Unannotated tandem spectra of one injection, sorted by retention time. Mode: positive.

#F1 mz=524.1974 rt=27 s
165.0558  100, 136.0755  88, 182.0812  63, 184.0744  52, 123.0441  22, 119.0513  21, 91.0526  20, 147.0428  16, 127.0407  15, 166.0589  14, 183.1659  9, 365.1015  9, 170.0388  9, 86.0930  8

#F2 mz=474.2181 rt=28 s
132.1028  100, 86.0951  40, 133.1059  10, 134.0429  10, 145.0531  8, 86.0690  7, 273.0761  7, 234.9920  6, 85.0315  6, 285.0766  6, 138.0555  6, 87.0989  6, 239.0530  6, 54.9648  6

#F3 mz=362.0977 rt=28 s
145.0496  100, 127.0395  67, 163.0605  67, 97.0285  55, 91.0400  52, 85.0282  44, 191.0390  41, 200.0421  35, 161.0266  29, 182.0348  29, 170.9948  25, 279.0381  22, 305.0830  20, 177.0052  18

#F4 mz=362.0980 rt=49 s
145.0517  100, 97.0283  38, 163.0603  32, 203.0450  29, 127.0364  23, 233.9939  21, 178.9796  21, 146.0533  20, 109.0318  19, 91.0408  19, 268.9305  19, 305.0930  19, 171.0150  18, 246.9829  17

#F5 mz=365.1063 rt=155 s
365.1042  100, 308.9252  16, 308.9601  14, 151.0097  12, 244.1263  12, 233.9542  11, 252.0000  11, 142.9540  11, 223.0445  11, 152.0619  10, 255.0131  10, 175.1152  10, 203.9436  10, 138.0252  9

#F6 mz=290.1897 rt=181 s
145.0497  100, 202.1087  78, 123.1157  34, 102.0910  27, 99.0445  25, 115.9546  24, 107.0604  15, 158.0718  13, 93.0796  11, 106.0774  11, 146.0701  11, 265.0004  11, 156.9392  11, 150.9365  10

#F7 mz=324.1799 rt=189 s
100.0769  100, 324.1808  77, 128.1084  39, 209.0770  18, 91.0370  17, 229.0192  15, 101.0757  14, 141.9908  14, 275.1531  13, 155.0037  13, 143.0920  13, 119.0813  13, 123.0476  13, 238.1459  13

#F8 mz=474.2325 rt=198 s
260.1138  100, 203.0556  41, 261.1172  24, 123.1160  22, 474.2332  16, 216.1250  14, 156.0771  11, 115.0403  11, 311.0724  10, 186.9758  8, 88.9757  8, 286.1265  7, 204.0636  7, 55.0400  7

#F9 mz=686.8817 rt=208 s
230.1136  100, 119.0817  78, 183.1502  74, 195.0766  52, 365.2068  50, 110.0718  49, 211.1439  38, 252.1105  33, 413.7331  31, 572.3306  30, 231.1174  26, 205.1163  24, 615.3647  24, 169.1340  22

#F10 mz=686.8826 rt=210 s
183.1499  100, 365.2047  70, 230.1147  67, 211.1442  66, 195.0802  64, 448.2286  62, 205.1200  51, 119.0829  49, 327.1666  37, 365.7062  37, 150.0556  33, 101.0720  30, 162.1033  30, 181.0997  28

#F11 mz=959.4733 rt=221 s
286.1765  100, 183.1505  27, 211.1443  18, 287.1802  17, 189.1237  10, 858.4066  8, 385.2469  5, 858.8996  5, 171.0800  5, 212.1523  4, 184.1521  3, 144.1234  3, 86.0967  3, 143.1201  3

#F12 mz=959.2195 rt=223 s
286.1765  100, 183.1500  46, 211.1452  37, 287.1794  35, 86.0967  26, 189.1250  13, 144.1209  10, 782.0598  10, 203.0731  10, 143.1168  10, 258.1111  10, 674.3052  9, 84.0834  9, 368.2014  9

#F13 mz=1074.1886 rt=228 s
286.1759  100, 183.1515  27, 287.1787  17, 211.1449  13, 386.2405  8, 189.1261  8, 385.2437  8, 244.0892  7, 171.0757  7, 302.1648  7, 310.2123  6, 161.0896  6, 212.1437  6, 86.0961  5

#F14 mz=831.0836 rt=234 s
286.1764  100, 183.1497  66, 211.1414  49, 159.1143  29, 287.1784  22, 288.1796  20, 159.0763  18, 184.1523  16, 389.1613  16, 141.0377  14, 179.0619  13, 728.4127  13, 373.1785  13, 507.1833  12

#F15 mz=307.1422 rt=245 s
209.0702  100, 191.0592  69, 173.0489  52, 155.0381  34, 227.0795  14, 210.0713  10, 167.0247  8, 131.0030  8, 174.0468  7, 173.9570  6, 156.0406  6, 111.0479  5, 110.9766  5, 251.0919  5

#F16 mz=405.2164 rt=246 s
209.0689  100, 191.0608  98, 307.1414  39, 155.0367  35, 173.0491  27, 289.1296  14, 312.9560  13, 185.0129  12, 210.0733  11, 192.0655  11, 227.0843  10, 183.0605  10, 119.0117  9, 149.0157  9

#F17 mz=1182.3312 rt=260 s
185.1297  100, 298.2109  95, 1143.6549  37, 157.1348  36, 86.0983  36, 666.3527  32, 426.2371  30, 782.4340  25, 862.4765  24, 895.5226  24, 253.1873  22, 784.9474  22, 415.2565  22, 211.1429  21

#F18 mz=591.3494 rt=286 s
278.1911  100, 279.1938  26, 233.1336  25, 117.0695  5, 191.0877  5, 105.0705  4, 234.1373  3, 280.2000  2, 246.9809  2

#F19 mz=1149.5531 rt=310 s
226.1198  100, 183.1503  60, 110.0718  49, 327.1651  41, 155.1184  41, 323.1719  39, 101.0709  37, 533.3066  36, 203.1188  34, 260.1054  33, 211.1437  32, 309.1515  32, 197.1303  29, 436.2575  29

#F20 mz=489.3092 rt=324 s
237.1018  100, 219.0914  43, 201.0803  32, 183.0695  25, 363.2047  24, 364.2029  12, 255.1148  9, 238.1059  8, 189.0847  6, 220.0939  6, 345.1953  6, 419.2169  6, 381.2131  5, 239.1055  5

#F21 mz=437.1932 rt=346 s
437.1907  100, 281.0266  14, 270.9582  13, 207.1010  13, 234.1822  12, 224.9305  11, 340.9860  11, 331.9037  11, 342.9305  10, 174.8732  10, 246.0494  10, 271.0695  10, 180.1540  10, 303.9491  9

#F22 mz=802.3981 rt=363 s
337.2735  100, 556.3025  82, 586.2986  26, 357.1969  24, 802.3998  23, 338.2785  21, 220.0364  18, 478.2966  17, 215.0923  16, 555.3340  16, 170.0779  15, 152.0698  15, 538.3000  15, 569.8319  14

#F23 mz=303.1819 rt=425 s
171.0157  100, 121.0137  61, 137.0095  49, 153.0033  46, 155.0199  38, 118.9947  24, 237.0970  23, 122.0153  23, 154.0037  22, 91.0544  21, 172.0181  16, 138.0088  14, 203.0909  13, 138.9866  13

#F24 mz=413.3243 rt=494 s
413.3231  100, 410.4722  10, 173.1324  7, 192.0383  7, 300.9110  7, 268.0706  7, 222.1461  6, 322.3198  6, 258.1305  6, 254.0968  6, 361.7914  6, 329.8397  6, 369.2668  6, 166.0937  6

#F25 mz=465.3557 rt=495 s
465.3541  100, 221.9950  12, 354.2314  11, 178.8971  11, 282.1811  11, 199.0174  11, 185.1213  11, 87.0438  10, 159.0531  10, 239.1547  10, 137.0601  9, 171.1346  9, 311.1339  9, 209.0798  9

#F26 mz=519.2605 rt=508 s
519.2602  100, 158.0792  11, 240.0869  9, 117.0896  9, 291.1906  9, 206.9124  9, 184.8951  9, 343.1884  9, 190.9075  8, 409.7832  8, 187.0654  8, 226.9474  8, 308.1082  8, 401.2611  8

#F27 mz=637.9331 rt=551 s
87.0434  100, 346.7859  69, 184.8852  65, 301.2258  58, 420.7339  56, 200.1311  55, 357.0066  53, 471.2917  50, 226.2542  49, 480.2974  48, 617.9080  48, 115.0790  47, 233.1896  47, 284.8233  47

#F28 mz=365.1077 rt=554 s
365.1069  100, 185.8861  19, 162.0540  13, 162.9054  13, 122.1010  12, 363.1577  12, 167.8672  12, 276.8690  12, 163.0119  11, 212.9825  11, 249.2296  11, 111.0446  11, 184.8916  11, 294.8815  11

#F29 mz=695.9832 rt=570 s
87.0458  100, 117.0925  66, 203.1286  65, 417.2502  64, 185.8880  57, 284.8176  55, 675.4661  41, 675.9568  41, 387.1514  37, 97.0661  33, 261.1873  33, 162.0785  33, 652.9691  33, 676.4664  33

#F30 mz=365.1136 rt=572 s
365.1104  100, 184.8931  22, 90.9791  14, 189.0989  14, 127.1172  13, 317.2798  11, 184.0499  11, 184.0823  11, 153.0790  11, 275.2342  11, 339.1820  11, 321.1562  11, 363.2023  11, 181.0794  10

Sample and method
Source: Homo sapiens
Acquired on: maXis
Study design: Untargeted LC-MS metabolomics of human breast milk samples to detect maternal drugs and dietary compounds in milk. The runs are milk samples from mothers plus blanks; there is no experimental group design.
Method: RPLC positive mode, maXis impact HD
Material: breast milk
Study: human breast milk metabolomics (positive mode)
